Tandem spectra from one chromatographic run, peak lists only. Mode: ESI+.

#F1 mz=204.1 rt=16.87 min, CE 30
(51.1, 865)  (57.4, 774)  (59.5, 749)  (60.5, 722)  (63.7, 804)  (65.3, 926)  (65.4, 825)  (65.4, 902)
(65.8, 704)  (68.0, 999)  (68.1, 893)  (71.0, 988)  (71.0, 832)  (74.0, 842)  (83.2, 768)  (100.2, 859)
(112.7, 837)  (121.5, 829)  (189.2, 866)

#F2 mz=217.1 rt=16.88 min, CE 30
(52.1, 731)  (56.3, 725)  (59.0, 706)  (62.0, 746)  (62.9, 971)  (65.4, 819)  (65.4, 691)  (65.4, 734)
(68.1, 796)  (68.1, 942)  (68.2, 725)  (71.0, 712)  (80.9, 706)  (101.5, 875)  (104.3, 684)  (111.9, 795)
(121.5, 752)  (150.1, 788)  (162.9, 735)  (162.9, 779)  (174.6, 999)

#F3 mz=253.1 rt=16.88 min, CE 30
(51.4, 304)  (55.2, 297)  (59.4, 287)  (65.4, 362)  (65.4, 299)  (65.5, 304)  (65.5, 290)  (68.2, 324)
(68.3, 284)  (71.0, 296)  (76.4, 316)  (88.6, 369)  (126.3, 350)  (147.4, 288)  (172.3, 305)  (222.4, 303)
(222.4, 999)

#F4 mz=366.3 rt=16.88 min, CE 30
(51.3, 173)  (60.5, 149)  (65.4, 170)  (65.5, 169)  (74.0, 233)  (80.6, 158)  (81.1, 163)  (81.1, 193)
(96.7, 165)  (106.6, 183)  (109.3, 185)  (113.3, 163)  (131.9, 155)  (140.2, 164)  (175.9, 177)  (193.9, 170)
(195.1, 166)  (195.7, 182)  (221.7, 999)  (243.8, 175)  (282.0, 163)  (301.5, 256)

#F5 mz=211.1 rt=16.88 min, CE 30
(54.4, 719)  (56.5, 818)  (60.9, 805)  (62.1, 835)  (68.7, 822)  (68.7, 892)  (81.2, 961)  (84.6, 713)
(93.4, 791)  (98.3, 832)  (100.4, 770)  (181.4, 803)  (191.2, 999)

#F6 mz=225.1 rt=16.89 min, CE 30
(58.0, 268)  (61.0, 292)  (62.6, 286)  (63.0, 252)  (63.1, 274)  (65.4, 276)  (80.9, 258)  (97.4, 281)
(106.6, 292)  (107.9, 300)  (108.3, 302)  (158.4, 279)  (223.0, 999)

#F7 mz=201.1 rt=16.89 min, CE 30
(53.1, 924)  (56.1, 735)  (60.5, 766)  (64.0, 774)  (65.4, 795)  (67.6, 731)  (68.1, 999)  (68.1, 825)
(68.9, 945)  (71.0, 750)  (74.0, 839)  (77.3, 749)  (88.5, 744)  (90.5, 870)  (92.7, 699)  (106.2, 745)
(117.5, 732)  (138.5, 722)  (167.6, 776)  (169.8, 750)

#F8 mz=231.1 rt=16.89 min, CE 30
(50.5, 338)  (51.6, 288)  (55.4, 359)  (56.4, 336)  (61.7, 315)  (62.8, 330)  (62.8, 349)  (62.8, 350)
(71.0, 387)  (71.1, 356)  (73.9, 463)  (84.6, 387)  (106.9, 346)  (174.3, 354)  (213.2, 367)  (214.8, 345)
(224.8, 999)

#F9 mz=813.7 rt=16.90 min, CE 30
(61.2, 196)  (62.9, 215)  (73.8, 225)  (77.4, 236)  (78.3, 233)  (84.7, 215)  (92.5, 227)  (102.1, 200)
(142.6, 238)  (222.7, 999)  (297.0, 204)  (301.5, 267)  (360.7, 234)  (578.2, 232)

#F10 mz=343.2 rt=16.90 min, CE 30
(51.7, 215)  (57.2, 198)  (62.8, 235)  (74.0, 250)  (87.0, 245)  (88.4, 235)  (98.4, 250)  (98.8, 218)
(106.5, 250)  (119.3, 237)  (121.9, 236)  (130.0, 241)  (131.2, 234)  (133.7, 221)  (145.7, 272)  (161.3, 238)
(177.0, 225)  (185.6, 233)  (215.9, 259)  (223.3, 999)  (245.8, 239)  (295.7, 258)

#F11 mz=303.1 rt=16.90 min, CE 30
(51.0, 367)  (56.1, 332)  (56.5, 310)  (56.6, 352)  (56.6, 328)  (58.8, 335)  (59.0, 299)  (61.0, 309)
(74.8, 374)  (76.5, 293)  (89.1, 324)  (89.8, 322)  (97.1, 318)  (119.0, 331)  (137.7, 353)  (223.3, 999)
(223.3, 476)  (233.2, 351)  (234.7, 327)  (246.8, 387)  (258.6, 320)  (301.5, 427)

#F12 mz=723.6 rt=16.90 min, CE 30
(67.5, 457)  (71.1, 565)  (71.1, 485)  (98.0, 435)  (113.3, 431)  (114.4, 459)  (115.7, 446)  (150.4, 551)
(194.8, 427)  (222.6, 999)  (222.6, 954)  (242.3, 488)  (242.5, 482)  (353.2, 470)  (473.7, 558)  (519.4, 458)

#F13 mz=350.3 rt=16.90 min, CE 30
(54.5, 201)  (55.8, 212)  (61.8, 273)  (62.2, 201)  (62.9, 204)  (63.0, 259)  (63.0, 302)  (65.4, 220)
(71.0, 260)  (71.1, 297)  (85.6, 224)  (86.8, 183)  (86.9, 192)  (115.3, 222)  (125.7, 237)  (168.4, 218)
(196.9, 220)  (219.9, 224)  (240.4, 228)  (247.4, 216)  (301.5, 999)

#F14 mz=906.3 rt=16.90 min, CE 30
(62.9, 484)  (68.3, 444)  (71.0, 441)  (78.7, 390)  (89.5, 391)  (99.0, 433)  (129.6, 409)  (149.4, 447)
(177.4, 407)  (224.0, 999)  (224.1, 755)  (301.5, 683)  (311.5, 430)  (313.8, 494)  (451.4, 477)  (569.8, 419)
(595.0, 472)  (657.0, 384)  (722.9, 467)  (755.7, 462)  (786.6, 432)  (799.9, 444)

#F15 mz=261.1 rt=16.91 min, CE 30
(55.7, 163)  (57.8, 178)  (60.4, 194)  (62.9, 208)  (65.6, 174)  (68.1, 198)  (77.1, 182)  (77.3, 240)
(80.6, 201)  (83.6, 190)  (84.4, 187)  (98.6, 174)  (113.1, 230)  (167.7, 223)  (222.8, 999)  (236.8, 206)

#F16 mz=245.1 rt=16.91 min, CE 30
(59.1, 154)  (60.6, 180)  (61.0, 149)  (65.6, 161)  (65.6, 230)  (68.3, 190)  (71.2, 162)  (74.0, 163)
(74.2, 170)  (84.7, 149)  (101.5, 155)  (102.1, 175)  (112.8, 154)  (122.3, 154)  (178.8, 163)  (194.9, 177)
(195.7, 165)  (204.5, 178)  (220.9, 999)  (220.9, 295)  (225.6, 152)  (242.8, 171)

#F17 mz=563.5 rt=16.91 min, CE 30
(60.7, 314)  (65.4, 294)  (74.1, 328)  (74.1, 350)  (88.5, 324)  (113.1, 296)  (116.1, 283)  (224.6, 999)
(344.1, 346)  (367.7, 353)  (386.9, 329)  (405.0, 311)  (409.1, 394)  (409.2, 301)  (464.2, 381)  (501.0, 373)
(551.3, 376)

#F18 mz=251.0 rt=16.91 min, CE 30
(60.3, 327)  (62.9, 315)  (65.3, 420)  (74.2, 333)  (77.2, 339)  (87.9, 298)  (97.3, 296)  (99.6, 355)
(105.5, 324)  (111.6, 276)  (114.4, 318)  (118.5, 294)  (141.3, 306)  (218.1, 367)  (224.2, 999)

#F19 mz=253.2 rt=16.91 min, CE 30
(54.9, 437)  (56.2, 391)  (57.5, 384)  (63.4, 505)  (68.7, 468)  (71.4, 489)  (72.3, 455)  (77.8, 402)
(77.9, 404)  (85.1, 430)  (95.1, 396)  (142.6, 460)  (163.8, 505)  (165.0, 428)  (166.5, 376)  (171.6, 384)
(174.7, 411)  (224.2, 999)  (224.2, 615)

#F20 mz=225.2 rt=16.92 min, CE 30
(60.5, 677)  (64.3, 592)  (65.5, 524)  (65.7, 544)  (70.9, 677)  (73.2, 585)  (73.7, 550)  (88.5, 564)
(102.1, 681)  (151.5, 593)  (154.4, 664)  (157.7, 566)  (225.4, 999)  (225.4, 866)

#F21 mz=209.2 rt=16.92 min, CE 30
(54.6, 750)  (62.9, 798)  (74.4, 999)  (88.6, 807)  (91.8, 922)  (102.2, 712)  (110.5, 839)  (130.9, 832)
(145.2, 681)  (202.5, 811)

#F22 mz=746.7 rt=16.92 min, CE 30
(54.2, 133)  (55.4, 157)  (59.6, 149)  (60.5, 153)  (62.8, 138)  (65.5, 159)  (68.1, 179)  (68.2, 171)
(70.9, 155)  (102.1, 171)  (158.5, 159)  (161.9, 169)  (198.8, 165)  (221.1, 999)  (301.5, 369)  (474.9, 169)
(536.3, 161)  (648.2, 170)  (716.1, 156)

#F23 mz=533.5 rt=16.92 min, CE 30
(63.5, 188)  (66.1, 180)  (73.8, 215)  (103.1, 216)  (120.7, 169)  (155.5, 177)  (170.8, 203)  (190.7, 161)
(221.1, 999)  (233.4, 205)  (301.5, 386)  (313.2, 197)  (408.3, 235)

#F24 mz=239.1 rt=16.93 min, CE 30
(56.7, 395)  (58.8, 498)  (60.5, 528)  (65.1, 487)  (65.2, 448)  (70.7, 509)  (73.7, 475)  (76.9, 634)
(76.9, 459)  (77.0, 524)  (91.1, 433)  (91.7, 455)  (121.0, 555)  (133.3, 460)  (151.3, 506)  (153.9, 505)
(225.6, 999)  (236.6, 484)

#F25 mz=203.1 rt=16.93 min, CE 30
(55.8, 819)  (65.1, 999)  (94.6, 821)  (96.8, 851)  (108.4, 871)  (111.2, 780)  (111.7, 933)  (112.0, 982)
(115.6, 985)  (171.8, 969)

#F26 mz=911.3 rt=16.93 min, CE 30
(77.1, 277)  (89.0, 247)  (89.3, 206)  (102.1, 227)  (202.0, 261)  (209.7, 200)  (246.4, 266)  (301.5, 999)
(571.2, 239)  (604.1, 315)

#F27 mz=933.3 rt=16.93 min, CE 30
(65.3, 218)  (67.8, 229)  (67.8, 251)  (73.9, 242)  (79.3, 240)  (88.3, 262)  (92.5, 274)  (133.2, 276)
(215.0, 230)  (215.0, 263)  (222.2, 252)  (234.3, 237)  (283.4, 222)  (301.5, 999)  (323.3, 263)  (405.2, 268)
(441.4, 284)  (473.5, 278)  (504.6, 241)  (563.3, 267)  (563.6, 246)  (612.9, 284)

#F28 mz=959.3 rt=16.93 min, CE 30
(71.1, 314)  (74.4, 270)  (82.7, 313)  (92.8, 279)  (101.1, 287)  (102.8, 267)  (107.1, 294)  (108.1, 264)
(108.4, 446)  (121.4, 300)  (127.9, 281)  (134.1, 330)  (266.9, 330)  (301.5, 999)  (586.2, 337)  (893.4, 329)
(904.6, 335)

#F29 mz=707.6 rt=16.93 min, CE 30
(52.6, 234)  (58.8, 193)  (59.1, 202)  (62.9, 217)  (64.9, 212)  (65.4, 235)  (68.1, 222)  (68.1, 230)
(85.8, 216)  (96.9, 204)  (99.5, 206)  (150.2, 292)  (157.2, 201)  (159.8, 224)  (222.9, 999)  (301.5, 194)
(306.5, 215)  (339.7, 233)  (458.7, 219)  (546.5, 225)  (550.6, 215)  (664.6, 249)

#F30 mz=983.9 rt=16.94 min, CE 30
(68.1, 799)  (68.1, 624)  (70.9, 670)  (71.0, 715)  (71.2, 743)  (79.3, 663)  (102.1, 847)  (120.7, 658)
(225.6, 999)  (282.2, 626)  (301.5, 716)  (486.1, 682)  (571.0, 628)  (572.4, 660)  (671.0, 619)  (693.0, 636)
(698.5, 697)  (929.6, 669)  (935.2, 783)

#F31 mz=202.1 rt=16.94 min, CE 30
(62.9, 716)  (62.9, 708)  (65.5, 722)  (68.2, 759)  (68.2, 753)  (71.0, 678)  (73.5, 810)  (75.5, 735)
(84.6, 862)  (86.9, 646)  (97.3, 666)  (106.2, 678)  (136.4, 666)  (146.0, 720)  (155.4, 833)  (155.8, 999)
(168.5, 873)  (174.2, 779)  (195.3, 759)  (196.4, 697)  (199.9, 620)  (199.9, 720)

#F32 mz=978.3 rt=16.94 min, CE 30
(68.7, 319)  (68.9, 331)  (70.2, 312)  (71.6, 309)  (80.6, 363)  (90.7, 319)  (98.1, 318)  (102.1, 330)
(103.1, 325)  (117.9, 337)  (134.5, 325)  (135.0, 311)  (160.6, 373)  (188.0, 391)  (232.1, 343)  (255.1, 350)
(299.6, 342)  (301.5, 999)  (377.9, 381)  (379.0, 360)  (780.9, 366)  (846.7, 409)

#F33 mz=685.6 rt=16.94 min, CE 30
(62.9, 284)  (63.0, 367)  (65.5, 309)  (65.5, 301)  (68.2, 337)  (68.3, 386)  (105.9, 280)  (218.6, 305)
(223.8, 999)  (267.1, 319)  (336.6, 282)  (428.0, 317)  (469.2, 290)

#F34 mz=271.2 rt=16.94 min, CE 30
(56.1, 410)  (58.4, 406)  (62.9, 581)  (62.9, 461)  (63.0, 503)  (70.9, 449)  (74.2, 420)  (77.2, 469)
(80.8, 445)  (87.8, 416)  (102.2, 432)  (102.7, 448)  (134.6, 424)  (135.2, 453)  (139.1, 434)  (148.4, 428)
(155.7, 559)  (158.4, 489)  (159.0, 418)  (161.3, 433)  (204.0, 454)  (225.2, 999)

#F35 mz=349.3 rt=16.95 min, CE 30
(57.9, 465)  (60.7, 472)  (62.8, 467)  (62.9, 406)  (62.9, 443)  (65.8, 418)  (68.0, 474)  (76.3, 413)
(80.6, 455)  (92.5, 502)  (102.0, 442)  (124.4, 439)  (137.3, 453)  (144.4, 481)  (182.2, 533)  (186.4, 438)
(188.5, 451)  (201.0, 455)  (201.3, 435)  (225.2, 999)  (301.5, 511)  (322.0, 479)

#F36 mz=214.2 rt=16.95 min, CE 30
(56.5, 723)  (56.7, 697)  (57.0, 620)  (61.0, 887)  (66.0, 999)  (67.7, 731)  (68.6, 760)  (70.4, 686)
(71.6, 823)  (72.8, 798)  (74.5, 844)  (100.9, 921)  (102.2, 684)  (108.3, 690)  (108.5, 638)  (118.0, 711)
(146.9, 889)  (171.4, 811)  (174.6, 808)

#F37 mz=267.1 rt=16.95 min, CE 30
(50.1, 688)  (57.5, 750)  (60.7, 632)  (61.5, 696)  (63.0, 771)  (65.6, 925)  (68.1, 775)  (68.1, 789)
(68.2, 878)  (77.5, 999)  (81.0, 783)  (85.7, 709)  (88.7, 859)  (93.8, 783)  (98.6, 883)  (152.0, 767)
(169.1, 701)  (191.3, 809)  (256.4, 662)

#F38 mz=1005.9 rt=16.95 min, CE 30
(71.0, 190)  (71.1, 188)  (84.6, 207)  (145.7, 220)  (148.8, 212)  (177.4, 188)  (202.7, 200)  (209.6, 270)
(221.9, 381)  (221.9, 999)  (234.3, 196)  (246.0, 181)  (301.5, 350)  (365.4, 199)  (414.0, 192)  (454.0, 197)
(616.5, 214)  (634.6, 206)  (640.5, 217)  (995.0, 234)

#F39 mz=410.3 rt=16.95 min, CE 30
(52.8, 665)  (55.0, 611)  (60.4, 700)  (62.8, 744)  (77.2, 687)  (82.0, 675)  (85.7, 626)  (93.1, 622)
(94.8, 603)  (97.2, 690)  (122.9, 644)  (124.0, 638)  (129.7, 631)  (142.8, 653)  (150.7, 626)  (171.0, 698)
(208.0, 799)  (246.7, 631)  (301.5, 999)  (356.8, 690)  (370.9, 608)  (380.3, 746)

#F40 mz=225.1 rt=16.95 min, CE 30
(50.4, 654)  (65.9, 795)  (71.1, 687)  (71.4, 580)  (71.5, 559)  (75.2, 652)  (80.8, 687)  (88.9, 632)
(108.9, 720)  (127.1, 679)  (140.1, 625)  (224.9, 999)

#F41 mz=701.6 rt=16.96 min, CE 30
(62.8, 765)  (65.4, 694)  (65.4, 737)  (68.1, 695)  (68.1, 643)  (68.2, 742)  (68.2, 680)  (71.1, 661)
(92.8, 648)  (104.9, 655)  (120.9, 746)  (123.4, 722)  (153.2, 715)  (158.2, 677)  (169.9, 797)  (192.5, 807)
(225.3, 999)  (225.3, 746)  (307.8, 730)  (314.7, 750)  (315.0, 691)  (645.5, 826)

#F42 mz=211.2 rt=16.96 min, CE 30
(53.5, 753)  (60.4, 802)  (62.3, 813)  (65.4, 836)  (65.4, 811)  (77.3, 828)  (77.3, 873)  (84.2, 899)
(87.8, 733)  (90.8, 999)  (127.5, 784)  (133.4, 837)  (134.2, 860)  (140.6, 762)  (156.9, 797)  (158.2, 871)
(163.5, 807)  (170.6, 949)

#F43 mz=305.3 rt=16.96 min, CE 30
(55.6, 382)  (62.9, 384)  (62.9, 454)  (62.9, 385)  (68.1, 484)  (68.2, 439)  (71.0, 549)  (71.0, 378)
(71.1, 419)  (72.4, 432)  (74.1, 393)  (74.1, 432)  (80.8, 577)  (84.5, 502)  (88.4, 416)  (97.4, 445)
(133.5, 417)  (145.7, 383)  (207.2, 407)  (222.7, 388)  (301.5, 772)  (301.5, 999)

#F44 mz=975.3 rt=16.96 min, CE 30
(68.0, 453)  (68.1, 510)  (68.1, 469)  (74.0, 434)  (80.7, 467)  (89.5, 386)  (91.1, 400)  (99.1, 420)
(102.1, 465)  (125.5, 424)  (145.3, 412)  (223.1, 886)  (223.1, 999)  (248.4, 376)  (315.1, 411)  (347.7, 466)
(394.2, 492)  (411.0, 519)  (486.2, 378)  (530.9, 514)  (897.2, 584)

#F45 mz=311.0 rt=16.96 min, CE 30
(53.8, 337)  (55.2, 337)  (63.4, 313)  (63.5, 293)  (68.0, 387)  (81.7, 321)  (85.3, 318)  (114.4, 405)
(119.0, 314)  (120.7, 321)  (136.5, 330)  (166.6, 392)  (171.3, 334)  (173.5, 299)  (204.7, 302)  (223.1, 621)
(223.1, 999)  (259.4, 363)  (296.3, 377)  (301.5, 391)

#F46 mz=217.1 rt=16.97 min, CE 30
(52.5, 721)  (58.6, 604)  (59.1, 634)  (59.8, 610)  (60.5, 616)  (63.0, 630)  (65.5, 809)  (65.5, 806)
(71.0, 767)  (73.8, 738)  (77.5, 848)  (80.3, 606)  (88.5, 727)  (95.9, 670)  (98.5, 857)  (112.5, 887)
(133.5, 690)  (134.3, 700)  (136.4, 999)  (214.8, 763)

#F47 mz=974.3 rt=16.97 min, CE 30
(77.2, 677)  (79.6, 558)  (107.7, 572)  (112.0, 505)  (127.6, 703)  (150.6, 625)  (167.1, 807)  (225.4, 999)
(225.4, 890)  (261.8, 645)  (276.3, 673)  (301.5, 721)  (336.6, 677)  (559.3, 728)  (967.9, 822)

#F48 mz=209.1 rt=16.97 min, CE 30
(65.4, 689)  (68.1, 999)  (68.2, 754)  (70.9, 799)  (71.0, 753)  (74.4, 819)  (81.7, 734)  (85.0, 897)
(89.0, 755)  (97.8, 826)  (102.2, 785)

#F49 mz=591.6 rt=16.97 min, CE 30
(58.8, 190)  (61.0, 138)  (66.1, 152)  (68.8, 167)  (77.5, 138)  (78.7, 143)  (85.2, 153)  (93.5, 144)
(108.9, 150)  (150.5, 159)  (152.2, 144)  (203.3, 143)  (207.2, 140)  (216.3, 146)  (220.8, 253)  (220.8, 999)
(235.6, 154)  (301.5, 232)  (301.5, 309)  (408.3, 153)  (435.1, 153)  (447.7, 144)

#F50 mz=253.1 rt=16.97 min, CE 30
(50.8, 750)  (50.9, 743)  (51.0, 728)  (55.1, 707)  (57.2, 682)  (62.9, 715)  (65.4, 999)  (68.0, 890)
(68.1, 930)  (68.1, 779)  (68.2, 805)  (73.1, 796)  (73.9, 889)  (77.0, 679)  (94.9, 780)  (116.9, 784)
(136.8, 738)  (159.4, 789)  (222.2, 761)

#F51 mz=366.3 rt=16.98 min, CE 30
(51.4, 259)  (66.4, 265)  (68.1, 301)  (78.1, 238)  (90.0, 349)  (94.9, 243)  (103.1, 258)  (119.6, 289)
(150.5, 268)  (159.8, 228)  (165.6, 304)  (192.4, 252)  (221.7, 999)  (221.7, 616)  (226.5, 267)  (264.2, 279)
(296.1, 312)  (301.5, 579)  (321.2, 275)  (326.1, 302)

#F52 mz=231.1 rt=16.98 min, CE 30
(52.6, 466)  (53.9, 486)  (62.4, 457)  (62.7, 573)  (62.8, 555)  (65.4, 541)  (68.1, 595)  (74.0, 664)
(77.0, 447)  (77.8, 536)  (81.7, 629)  (83.4, 544)  (106.9, 474)  (144.1, 532)  (198.6, 571)  (224.9, 999)

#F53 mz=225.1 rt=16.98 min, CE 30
(54.1, 258)  (55.8, 253)  (68.1, 270)  (74.8, 296)  (77.2, 238)  (91.5, 252)  (123.6, 270)  (152.0, 293)
(191.9, 251)  (193.6, 234)  (219.2, 269)  (223.0, 999)

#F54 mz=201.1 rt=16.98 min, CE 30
(54.0, 646)  (59.5, 632)  (62.8, 701)  (62.9, 739)  (62.9, 815)  (65.4, 790)  (65.4, 790)  (65.4, 999)
(65.4, 733)  (68.1, 788)  (68.1, 907)  (71.0, 725)  (74.0, 753)  (76.4, 662)  (76.5, 652)  (77.2, 687)
(93.1, 789)  (98.0, 735)  (158.7, 700)

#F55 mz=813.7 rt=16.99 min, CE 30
(58.4, 326)  (58.8, 383)  (60.6, 316)  (63.0, 359)  (63.0, 359)  (68.2, 340)  (72.8, 314)  (82.4, 339)
(83.0, 312)  (90.7, 314)  (95.3, 316)  (98.4, 371)  (163.3, 304)  (184.1, 465)  (222.5, 378)  (230.5, 316)
(301.5, 999)  (324.6, 364)  (345.4, 360)  (524.9, 352)  (667.2, 337)  (777.5, 372)

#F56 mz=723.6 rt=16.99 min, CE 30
(58.2, 291)  (65.6, 396)  (81.0, 372)  (82.6, 324)  (88.8, 464)  (90.3, 409)  (91.3, 376)  (92.1, 306)
(119.4, 383)  (130.0, 368)  (155.6, 379)  (156.3, 437)  (164.3, 380)  (181.3, 331)  (198.7, 354)  (213.0, 381)
(224.8, 999)  (263.5, 340)  (274.6, 313)  (300.2, 402)  (614.2, 422)

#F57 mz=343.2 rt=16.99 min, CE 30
(56.0, 432)  (62.8, 417)  (65.4, 503)  (65.4, 415)  (68.1, 566)  (68.1, 660)  (68.2, 516)  (71.0, 614)
(74.0, 473)  (77.3, 510)  (111.5, 457)  (117.6, 415)  (134.1, 437)  (144.1, 446)  (171.9, 432)  (175.4, 502)
(186.0, 410)  (202.6, 418)  (225.6, 999)  (238.3, 424)  (275.3, 429)  (294.7, 496)

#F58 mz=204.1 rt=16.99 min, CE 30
(50.7, 846)  (56.8, 780)  (57.4, 908)  (57.8, 872)  (58.7, 823)  (63.4, 795)  (63.4, 908)  (63.5, 994)
(63.8, 999)  (68.7, 935)  (82.8, 829)  (83.3, 946)  (89.2, 833)  (91.0, 805)  (102.1, 960)  (151.0, 845)
(166.2, 928)

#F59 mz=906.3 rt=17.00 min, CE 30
(63.1, 416)  (65.6, 498)  (65.6, 379)  (68.4, 420)  (72.8, 386)  (81.7, 374)  (86.5, 359)  (92.7, 362)
(93.1, 390)  (116.2, 360)  (169.1, 336)  (224.4, 999)  (241.6, 371)  (262.2, 350)  (276.6, 375)  (307.9, 417)
(558.6, 366)  (631.9, 428)  (679.5, 412)  (696.9, 350)  (777.3, 351)  (783.0, 407)

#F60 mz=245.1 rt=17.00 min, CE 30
(60.9, 410)  (63.0, 386)  (63.1, 444)  (65.7, 440)  (68.4, 568)  (68.4, 431)  (71.5, 400)  (84.8, 428)
(91.1, 422)  (94.2, 403)  (95.0, 393)  (102.1, 407)  (107.9, 396)  (110.6, 399)  (126.6, 408)  (143.0, 431)
(147.8, 386)  (160.4, 479)  (160.6, 387)  (219.9, 427)  (222.6, 811)  (222.6, 999)

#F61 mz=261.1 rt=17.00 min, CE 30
(63.2, 439)  (65.4, 459)  (65.5, 561)  (68.2, 469)  (68.2, 543)  (69.7, 566)  (71.0, 584)  (77.2, 432)
(89.2, 467)  (93.9, 541)  (97.9, 440)  (108.7, 462)  (125.1, 483)  (139.8, 424)  (146.2, 444)  (151.0, 467)
(196.8, 452)  (222.9, 581)  (224.4, 824)  (224.4, 999)  (249.2, 428)  (257.4, 477)

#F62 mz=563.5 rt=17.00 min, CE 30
(63.0, 390)  (65.5, 539)  (65.5, 393)  (68.2, 455)  (68.2, 375)  (68.2, 473)  (69.3, 415)  (71.0, 363)
(71.1, 453)  (71.1, 376)  (79.8, 373)  (109.6, 384)  (116.6, 387)  (221.6, 446)  (224.2, 999)  (224.2, 602)
(271.2, 383)  (325.3, 385)  (399.1, 416)  (425.6, 364)  (458.1, 360)  (552.7, 391)

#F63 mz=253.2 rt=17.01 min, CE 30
(52.9, 438)  (62.8, 471)  (62.8, 623)  (62.8, 522)  (62.9, 513)  (68.1, 538)  (71.0, 522)  (79.1, 550)
(102.9, 461)  (104.8, 503)  (109.3, 513)  (135.8, 449)  (202.4, 494)  (203.3, 577)  (224.6, 907)  (224.6, 999)
(252.8, 585)

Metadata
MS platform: Thermo Q Exactive HF-X Orbitrap
Preparation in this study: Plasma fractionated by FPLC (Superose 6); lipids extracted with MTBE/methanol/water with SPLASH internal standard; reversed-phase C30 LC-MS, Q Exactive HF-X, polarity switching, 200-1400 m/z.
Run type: pooled QC
Method: reversed phase C30, polarity switching
Run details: sample source: Plasma VLDL Fraction; sec fraction: QC Pool; chromatography: Reversed phase; Thermo Accucore C30 (150 x 2.1 mm, 2.6 µm)
Data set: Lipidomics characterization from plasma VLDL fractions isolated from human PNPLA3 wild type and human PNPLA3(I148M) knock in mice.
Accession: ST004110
